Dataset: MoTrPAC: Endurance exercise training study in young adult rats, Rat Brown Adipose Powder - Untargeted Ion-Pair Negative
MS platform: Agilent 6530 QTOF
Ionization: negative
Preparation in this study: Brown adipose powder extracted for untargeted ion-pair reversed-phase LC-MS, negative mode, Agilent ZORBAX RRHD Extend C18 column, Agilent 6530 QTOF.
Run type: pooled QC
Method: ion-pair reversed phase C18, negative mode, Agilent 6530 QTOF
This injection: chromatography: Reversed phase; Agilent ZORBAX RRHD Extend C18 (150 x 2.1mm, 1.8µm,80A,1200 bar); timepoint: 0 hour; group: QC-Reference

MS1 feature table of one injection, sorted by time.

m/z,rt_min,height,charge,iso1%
230.869,8.61,1.8e3,-,-
115.921,8.63,2.8e3,-,-
130.944,8.65,6.6e3,1,16
309.112,8.65,2.5e3,-,-
1037.931,8.66,7.6e3,-,-
955.971,8.66,6.1e3,-,-
1062.018,8.66,3.7e3,-,-
132.924,8.66,3.2e3,-,-
243.899,8.71,2.2e3,-,-
254.982,8.83,2.3e3,-,-
280.159,8.86,3.2e3,-,-
820.771,8.88,1.8e3,-,-
395.881,8.89,2.0e3,-,-
316.921,8.89,1.9e3,-,-
565.837,8.93,2.4e3,-,-
225.927,8.94,6.1e3,-,-
486.877,8.94,2.5e3,-,-
571.854,8.96,2.7e3,-,-
650.815,8.96,2.5e3,-,-
401.899,8.98,3.6e3,-,-
245.035,8.98,2.7e3,1,12
328.045,8.99,4.1e3,1,16
735.792,8.99,2.3e3,-,-
87.045,9.01,2.1e3,-,-
255.233,9.01,2.0e3,-,-
847.046,9.03,2.1e3,-,-
740.086,9.04,4.5e3,1,32
711.071,9.06,7.4e3,1,42
980.186,9.06,3.5e3,1,48
756.052,9.06,3.3e3,1,38
762.068,9.06,3.3e3,1,27
677.090,9.06,3.1e3,-,-
671.075,9.06,2.8e3,-,-
844.359,9.06,2.0e3,1,59
641.110,9.06,1.9e3,-,-
928.213,9.06,1.8e3,1,60
958.207,9.08,5.7e3,1,51
667.065,9.08,5.4e3,1,28
734.068,9.08,4.2e3,1,42
57.977,9.08,1.9e3,-,-
